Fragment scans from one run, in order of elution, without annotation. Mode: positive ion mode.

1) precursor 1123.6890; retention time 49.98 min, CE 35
strong (>30%): 1065.624
medium (5-30%): 1105.624 994.572
weak (<5%): 1095.656 1066.685 1037.635

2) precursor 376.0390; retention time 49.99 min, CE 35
strong (>30%): 307.953

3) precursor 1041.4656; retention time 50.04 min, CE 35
strong (>30%): 1023.791 1021.488 982.638 951.447 949.813 943.626 892.891 878.260 812.867 662.401 549.313 389.479
medium (5-30%): 1024.601 643.503

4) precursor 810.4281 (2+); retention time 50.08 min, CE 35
strong (>30%): 736.535 680.007
medium (5-30%): 1221.567 1165.553 1164.524 1065.473 793.228 788.150 727.722 722.577 666.034
weak (<5%): 1222.662 1066.582 994.454

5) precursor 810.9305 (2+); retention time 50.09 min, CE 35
strong (>30%): 737.008 736.385 680.517 679.852
medium (5-30%): 1222.639 1221.575 1165.555 1164.542 1066.537 1065.435 994.423 793.190 788.538 787.863 727.689 722.641 666.070
weak (<5%): 793.982

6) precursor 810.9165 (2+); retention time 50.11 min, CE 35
strong (>30%): 788.128 737.006 736.373 680.117
medium (5-30%): 1222.560 1221.552 1165.506 1164.554 1066.491 1065.476 801.690 794.022 793.227 727.644 723.045 722.427 666.475 665.856

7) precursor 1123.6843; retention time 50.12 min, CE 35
strong (>30%): 1065.580
medium (5-30%): 1105.655 994.588
weak (<5%): 1095.634 1066.630 1037.640

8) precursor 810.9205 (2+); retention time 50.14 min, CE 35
strong (>30%): 736.590
medium (5-30%): 1221.588 1165.529 1164.515 1065.515 793.190 788.638 787.874 737.437 722.527 680.464 679.831 666.077
weak (<5%): 1222.623 994.465 801.742 794.021 727.699

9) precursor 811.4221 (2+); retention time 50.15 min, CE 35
strong (>30%): 736.890 680.397
medium (5-30%): 1222.604 1165.553 1164.523 1066.524 793.656 788.304 736.274 722.931 666.641 665.986
weak (<5%): 1221.554 1065.565 994.501 789.018 728.327

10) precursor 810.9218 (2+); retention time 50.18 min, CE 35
strong (>30%): 737.022 736.372 680.050
medium (5-30%): 1222.584 1221.558 1165.621 1164.520 1066.542 1065.460 994.396 793.630 788.624 787.911 727.770 722.617 681.039 666.484 665.872

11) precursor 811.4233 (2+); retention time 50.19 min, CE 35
strong (>30%): 736.769 680.482
medium (5-30%): 1222.547 1221.559 1165.550 1164.491 1066.527 794.038 793.305 789.056 788.303 737.508 722.831 679.836 666.201
weak (<5%): 1166.546 1065.497 801.846

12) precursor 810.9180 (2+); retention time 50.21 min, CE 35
strong (>30%): 737.001 736.365 680.067
medium (5-30%): 1222.553 1221.526 1165.517 1164.541 1066.522 1065.472 994.464 801.619 793.506 788.101 727.800 723.030 722.402 681.082 666.066

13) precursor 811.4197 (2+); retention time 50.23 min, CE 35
strong (>30%): 737.482 736.708 680.229
medium (5-30%): 1222.627 1221.645 1166.533 1165.528 1164.534 1066.426 1065.479 802.185 794.095 789.050 788.323 728.055 722.832 681.074 666.460

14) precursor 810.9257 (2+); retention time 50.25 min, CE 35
strong (>30%): 736.574 680.067
medium (5-30%): 1221.542 1165.539 1164.489 1065.476 793.241 788.488 787.854 737.406 727.659 722.602 680.887 666.085
weak (<5%): 1222.550 1066.521 801.505 308.125

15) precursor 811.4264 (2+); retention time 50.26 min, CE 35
strong (>30%): 736.702 680.490
medium (5-30%): 1222.585 1221.614 1166.572 1165.538 1164.509 1066.481 1065.483 801.970 793.929 789.028 788.270 737.495 728.094 722.774 679.782 666.538

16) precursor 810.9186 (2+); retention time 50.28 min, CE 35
strong (>30%): 736.588 679.896
medium (5-30%): 1221.522 1165.541 1164.508 1065.486 793.240 788.578 787.934 737.465 727.732 723.103 722.459 680.510 666.095
weak (<5%): 1222.571 1066.510 994.469

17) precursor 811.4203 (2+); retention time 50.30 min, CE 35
strong (>30%): 736.688 680.148
medium (5-30%): 1221.572 1165.544 1164.532 1065.495 794.108 793.231 788.552 787.877 737.528 722.725 680.902 666.155
weak (<5%): 1222.593 1066.503 801.738 727.770

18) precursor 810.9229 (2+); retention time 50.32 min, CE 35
strong (>30%): 736.598 679.876
medium (5-30%): 1222.552 1221.542 1165.530 1164.498 1065.441 793.531 788.117 737.432 722.640 680.523 666.097
weak (<5%): 1066.461 994.428 727.692

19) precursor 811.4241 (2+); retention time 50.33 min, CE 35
strong (>30%): 736.657 680.161
medium (5-30%): 1222.611 1221.570 1165.561 1164.570 1066.524 1065.484 801.894 794.075 793.291 788.237 737.466 722.682 681.054 666.187
weak (<5%): 994.413 789.020

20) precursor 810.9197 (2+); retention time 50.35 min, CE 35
strong (>30%): 1164.462 736.990 736.309 680.496 679.878
medium (5-30%): 1222.527 1221.516 1165.531 1066.458 1065.456 801.649 793.194 788.597 787.890 727.814 723.045 722.346 666.090

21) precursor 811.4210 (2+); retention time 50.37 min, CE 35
strong (>30%): 736.667 680.129
medium (5-30%): 1222.623 1221.554 1165.515 1164.509 1066.544 1065.505 793.665 788.576 787.822 737.517 728.237 722.742 681.001 666.215
weak (<5%): 1166.538 801.737

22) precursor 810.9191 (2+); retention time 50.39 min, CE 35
strong (>30%): 736.669 679.849
medium (5-30%): 1221.574 1165.550 1164.524 1065.488 793.244 788.115 722.659 680.550 666.525 665.865
weak (<5%): 1222.571 994.436 727.745

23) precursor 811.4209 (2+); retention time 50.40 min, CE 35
strong (>30%): 736.633 680.166
medium (5-30%): 1221.575 1165.569 1164.513 1065.498 793.445 788.164 737.475 723.128 722.489 681.044 666.170
weak (<5%): 1222.575 1066.516 994.470 801.758 727.780

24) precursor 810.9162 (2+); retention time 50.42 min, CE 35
strong (>30%): 737.002 736.354 680.036
medium (5-30%): 1222.623 1221.559 1165.581 1164.546 1065.484 994.458 801.668 793.542 788.481 787.844 727.720 723.082 722.407 681.011 666.050

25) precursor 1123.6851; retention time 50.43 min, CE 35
strong (>30%): 1065.615
medium (5-30%): 1105.651 994.628
weak (<5%): 1095.658 1066.609 1037.645

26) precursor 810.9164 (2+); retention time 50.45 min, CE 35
strong (>30%): 736.606 679.796
medium (5-30%): 1221.544 1165.538 1164.509 1065.492 793.166 788.077 737.506 722.612 680.484 666.526 665.848
weak (<5%): 1222.634 994.389 801.579 793.901 727.658

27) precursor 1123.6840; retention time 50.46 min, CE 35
strong (>30%): 1065.640
medium (5-30%): 1105.663 994.628
weak (<5%): 1095.603 1066.597 1037.586

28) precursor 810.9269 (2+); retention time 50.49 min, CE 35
strong (>30%): 736.566 680.051
medium (5-30%): 1222.614 1221.535 1165.508 1164.545 1065.508 794.042 793.198 788.096 737.388 722.641 666.080
weak (<5%): 1066.460 994.465 728.050 723.428 681.014

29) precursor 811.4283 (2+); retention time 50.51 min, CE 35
strong (>30%): 736.747 680.162
medium (5-30%): 1222.584 1221.601 1165.550 1164.531 1066.509 1065.489 793.990 793.227 789.058 788.244 737.525 722.786 680.904 666.559 665.878
weak (<5%): 801.730

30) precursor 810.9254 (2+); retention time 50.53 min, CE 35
strong (>30%): 736.659 679.854
medium (5-30%): 1221.550 1165.619 1164.538 1065.478 793.601 788.238 722.644 680.540 666.494 665.886
weak (<5%): 1222.599 1066.510 994.463 801.705

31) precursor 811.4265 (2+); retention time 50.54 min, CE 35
strong (>30%): 736.773 680.163
medium (5-30%): 1222.593 1221.652 1166.601 1165.585 1164.558 1066.528 1065.442 801.793 794.122 793.232 788.326 737.547 723.106 680.979 666.573 665.906

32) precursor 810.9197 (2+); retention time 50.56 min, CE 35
strong (>30%): 736.563 680.066
medium (5-30%): 1221.573 1165.563 1164.508 1065.493 994.502 793.641 788.122 737.471 727.965 723.040 722.410 666.540 665.865
weak (<5%): 1222.616 1066.600 680.962

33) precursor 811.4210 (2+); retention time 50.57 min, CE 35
strong (>30%): 736.662 680.132
medium (5-30%): 1221.589 1165.541 1164.539 1065.472 793.228 788.180 737.494 722.684 681.055 666.128
weak (<5%): 1222.604 1066.486 994.449 802.028 794.090 727.726

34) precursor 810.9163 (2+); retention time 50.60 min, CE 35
strong (>30%): 736.616 680.072
medium (5-30%): 1221.556 1165.527 1164.497 1065.519 793.600 788.142 737.459 722.624 666.492 665.863
weak (<5%): 1222.564 994.500 801.656 792.893 727.680 680.972

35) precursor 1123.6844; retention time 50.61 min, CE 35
strong (>30%): 1065.609
medium (5-30%): 1105.619 994.584
weak (<5%): 1095.660 1066.618 1037.619

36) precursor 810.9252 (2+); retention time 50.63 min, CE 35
strong (>30%): 736.582 680.075
medium (5-30%): 1221.562 1165.555 1164.528 1065.437 994.455 793.135 788.111 737.471 727.762 722.722 666.044
weak (<5%): 1222.630 1066.505 801.703 794.047

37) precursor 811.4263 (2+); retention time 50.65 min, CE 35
strong (>30%): 736.673 680.535
medium (5-30%): 1221.564 1165.542 1164.528 1065.533 793.236 788.198 737.532 723.088 722.458 679.827 666.579 665.878
weak (<5%): 1222.597 1066.547 802.058 794.084

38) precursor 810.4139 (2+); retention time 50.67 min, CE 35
strong (>30%): 1164.576 736.994 736.366 680.497 679.893
medium (5-30%): 1222.571 1221.541 1165.601 1065.502 994.454 794.019 793.180 788.093 727.954 723.030 722.404 666.444 665.807

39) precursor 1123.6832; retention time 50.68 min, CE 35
strong (>30%): 1065.604
medium (5-30%): 1105.661 994.615
weak (<5%): 1095.635 1066.591 1037.614

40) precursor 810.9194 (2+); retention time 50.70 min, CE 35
strong (>30%): 736.605 679.812
medium (5-30%): 1221.549 1165.577 1164.537 1065.505 793.658 788.139 737.468 723.072 722.451 680.475 666.528 665.866
weak (<5%): 1222.608 994.471 792.937 727.770

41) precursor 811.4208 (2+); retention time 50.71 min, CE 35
strong (>30%): 736.650
medium (5-30%): 1221.509 1165.583 1164.509 1065.507 801.733 793.260 788.156 737.522 722.683 680.557 679.898 666.154
weak (<5%): 1222.557 1066.505 794.082 788.985 727.699

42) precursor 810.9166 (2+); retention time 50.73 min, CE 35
strong (>30%): 736.999 736.367 680.485 679.880
medium (5-30%): 1222.586 1221.551 1165.569 1164.526 1066.510 1065.513 994.434 801.641 794.000 793.172 788.136 727.650 722.619 666.106

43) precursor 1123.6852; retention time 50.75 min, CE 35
strong (>30%): 1065.605
medium (5-30%): 1105.676 994.574
weak (<5%): 1095.659 1066.700 1037.637

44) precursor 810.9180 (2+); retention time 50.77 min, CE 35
strong (>30%): 736.578 679.817
medium (5-30%): 1221.543 1165.523 1164.496 1065.499 793.250 788.531 787.836 737.451 723.037 722.383 680.462 666.068
weak (<5%): 1222.554 1066.524 994.409 727.682

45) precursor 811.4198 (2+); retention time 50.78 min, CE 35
strong (>30%): 736.711 680.165
medium (5-30%): 1222.564 1165.534 1164.529 1066.550 1065.555 801.867 794.055 793.265 788.937 788.229 737.463 727.961 722.758 680.917 666.200
weak (<5%): 1221.620

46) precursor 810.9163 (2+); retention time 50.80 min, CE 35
strong (>30%): 736.559 680.045
medium (5-30%): 1221.543 1165.531 1164.498 1065.509 793.577 788.066 737.445 722.564 666.071
weak (<5%): 1222.584 1066.572 994.512 801.620 727.992 680.968

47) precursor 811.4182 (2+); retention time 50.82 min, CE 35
strong (>30%): 736.813 680.252
medium (5-30%): 1222.645 1166.504 1165.544 1164.509 1066.510 802.118 794.104 788.569 737.557 723.029 681.065 666.222
weak (<5%): 1221.544 1065.389 793.379 728.530

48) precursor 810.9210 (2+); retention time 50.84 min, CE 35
strong (>30%): 736.988 736.361 680.518 679.892
medium (5-30%): 1222.595 1221.558 1165.557 1164.558 1066.488 1065.504 994.454 793.217 788.503 787.899 727.786 723.035 722.387 666.107

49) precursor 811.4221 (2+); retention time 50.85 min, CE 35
strong (>30%): 736.688 680.171
medium (5-30%): 1222.671 1221.641 1165.532 1164.518 1066.508 1065.497 801.844 794.062 793.280 788.236 737.477 722.724 681.006 666.539 665.816
weak (<5%): 1166.498

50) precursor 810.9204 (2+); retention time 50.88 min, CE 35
strong (>30%): 736.609 680.028
medium (5-30%): 1221.554 1165.616 1164.558 1065.498 793.190 788.111 737.462 722.657 680.941 666.633 665.851
weak (<5%): 1222.551 1066.512 994.500 801.722 727.647

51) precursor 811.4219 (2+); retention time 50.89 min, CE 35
strong (>30%): 736.711 680.551
medium (5-30%): 1222.621 1165.536 1164.561 1065.458 793.464 788.277 737.497 722.743 679.872 666.581 665.841
weak (<5%): 1221.561 1166.553 1066.437 794.139 789.108

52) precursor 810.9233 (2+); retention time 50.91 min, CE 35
strong (>30%): 736.644 680.070
medium (5-30%): 1221.556 1165.548 1164.523 1065.450 793.431 788.518 787.883 723.024 722.418 666.115
weak (<5%): 1222.586 1066.454 994.423 801.610 727.654 681.092

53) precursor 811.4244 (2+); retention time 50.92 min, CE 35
strong (>30%): 736.666 680.125
medium (5-30%): 1221.566 1165.590 1164.564 1065.484 801.761 793.649 788.171 737.512 722.690 681.008 666.153
weak (<5%): 1222.571 1166.591 1066.501 788.914 727.737

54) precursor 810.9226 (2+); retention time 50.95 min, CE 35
strong (>30%): 737.023 736.371 680.083
medium (5-30%): 1222.642 1221.603 1165.591 1164.514 1066.472 1065.497 994.455 801.612 793.283 788.137 727.791 722.714 680.969 666.121
weak (<5%): 308.194

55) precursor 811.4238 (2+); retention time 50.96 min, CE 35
strong (>30%): 736.688 680.136
medium (5-30%): 1222.598 1221.559 1165.564 1164.546 1065.497 794.061 793.238 788.220 737.502 722.723 680.912 666.174
weak (<5%): 1166.543 1066.503 801.726 789.058

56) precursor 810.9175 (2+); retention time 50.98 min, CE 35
strong (>30%): 736.592 680.099
medium (5-30%): 1221.583 1165.581 1164.516 1065.503 793.270 788.119 737.461 723.091 722.452 666.101
weak (<5%): 1222.577 1066.539 994.482 801.634 727.748 681.022

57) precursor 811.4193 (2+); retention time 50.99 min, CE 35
strong (>30%): 736.688 680.164
medium (5-30%): 1222.534 1165.531 1164.513 1065.486 801.779 793.253 788.218 737.513 727.779 722.728 680.977 666.144
weak (<5%): 1221.557 1066.463 794.092 789.080

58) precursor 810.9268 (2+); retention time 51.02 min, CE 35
strong (>30%): 736.590 680.102
medium (5-30%): 1222.595 1221.565 1165.575 1164.528 1065.475 793.242 788.152 722.687 666.151
weak (<5%): 1066.480 994.402 737.467 727.764 681.125

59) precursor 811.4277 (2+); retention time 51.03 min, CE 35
strong (>30%): 736.717 680.177
medium (5-30%): 1222.612 1221.611 1165.543 1164.560 1066.559 1065.504 793.690 788.279 737.521 727.974 722.764 681.075 666.216
weak (<5%): 1166.558 994.448 801.744

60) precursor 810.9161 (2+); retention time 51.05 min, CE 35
strong (>30%): 736.588 680.092
medium (5-30%): 1221.555 1165.585 1164.540 1066.502 1065.491 793.584 788.097 737.451 727.683 722.635 666.557 665.926
weak (<5%): 1222.616 994.430 792.818

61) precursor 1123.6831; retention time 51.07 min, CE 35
strong (>30%): 1065.636
medium (5-30%): 1105.643 994.597
weak (<5%): 1095.648 1066.603 1037.666

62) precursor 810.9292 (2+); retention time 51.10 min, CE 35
strong (>30%): 788.177 736.964 736.325 680.085
medium (5-30%): 1222.601 1221.590 1165.562 1164.547 1066.486 1065.452 994.424 801.570 793.226 727.721 723.073 722.450 680.961 666.087

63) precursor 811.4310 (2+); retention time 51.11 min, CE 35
strong (>30%): 736.670 680.515
medium (5-30%): 1222.572 1221.576 1165.555 1164.540 1065.494 802.021 793.640 788.175 737.523 722.718 679.833 666.178
weak (<5%): 1066.540 994.455 789.060 727.734

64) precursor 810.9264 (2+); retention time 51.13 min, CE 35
strong (>30%): 737.032 736.395 680.479 679.815
medium (5-30%): 1222.650 1221.579 1165.559 1164.541 1066.609 1065.444 994.420 801.665 793.557 788.094 727.738 722.731 666.656 665.870

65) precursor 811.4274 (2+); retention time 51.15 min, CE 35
strong (>30%): 736.664 680.161
medium (5-30%): 1222.589 1221.596 1165.563 1164.546 1065.508 801.769 793.668 788.201 737.513 722.772 680.915 666.191
weak (<5%): 1166.554 1066.550 994.482 728.141

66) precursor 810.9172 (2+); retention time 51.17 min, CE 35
strong (>30%): 737.002 736.394 680.508 679.882
medium (5-30%): 1222.597 1221.558 1165.555 1164.525 1066.468 1065.475 994.509 801.639 793.207 788.525 787.849 727.988 722.605 666.133

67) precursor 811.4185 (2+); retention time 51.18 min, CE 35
strong (>30%): 736.655 680.143
medium (5-30%): 1221.572 1165.566 1164.573 1065.506 801.825 793.227 788.167 737.479 723.097 722.428 680.951 666.135
weak (<5%): 1222.627 1066.530 794.042 727.750

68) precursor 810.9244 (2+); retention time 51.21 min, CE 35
strong (>30%): 736.599 680.051
medium (5-30%): 1221.545 1165.541 1164.532 1065.458 994.483 793.247 788.583 787.932 737.480 727.712 722.680 680.958 666.099
weak (<5%): 1222.623 1066.429 801.694

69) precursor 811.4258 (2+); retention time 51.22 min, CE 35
strong (>30%): 736.714 680.593
medium (5-30%): 1222.562 1221.553 1165.555 1164.547 1065.492 793.863 793.249 788.268 737.519 723.094 679.910 666.211
weak (<5%): 1066.573 801.799 789.059 727.775

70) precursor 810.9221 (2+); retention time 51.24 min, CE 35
strong (>30%): 736.610 679.879
medium (5-30%): 1221.571 1165.557 1164.528 1065.474 793.219 788.535 787.871 722.654 680.485 666.100
weak (<5%): 1222.571 1066.507 994.448 728.064

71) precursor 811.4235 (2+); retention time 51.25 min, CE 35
strong (>30%): 736.715 680.527
medium (5-30%): 1222.545 1221.562 1165.590 1164.557 1065.516 793.567 788.241 737.527 722.695 679.805 666.534 665.862
weak (<5%): 1066.506 801.806 789.081 727.794

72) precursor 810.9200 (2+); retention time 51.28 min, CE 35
strong (>30%): 736.623 679.874
medium (5-30%): 1221.583 1165.568 1164.537 1065.538 793.583 788.114 737.457 722.627 680.499 666.095
weak (<5%): 1222.568 1066.520 994.462 801.630 727.939

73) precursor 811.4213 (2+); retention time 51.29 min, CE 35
strong (>30%): 736.735 680.512
medium (5-30%): 1222.643 1165.525 1164.542 1066.498 1065.490 794.091 793.238 788.287 737.555 728.123 723.081 679.824 666.169
weak (<5%): 1221.566 1166.628 789.033

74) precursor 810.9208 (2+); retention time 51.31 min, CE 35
strong (>30%): 736.589 680.091
medium (5-30%): 1221.583 1165.570 1164.500 1065.518 793.251 788.123 737.479 722.637 666.501 665.893
weak (<5%): 1222.588 1066.518 994.501 727.692 681.021

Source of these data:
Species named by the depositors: Eucalyptus camaldulensis
Mass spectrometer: LTQ-FT (Thermo Fisher Scientific)
Sample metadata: tissue: leaf; organism: Eucalyptus camaldulensis; isolate: KDRI2022_SE32_EC0001
Title: Eucalyptus camaldulensis leaf metabolite analysis
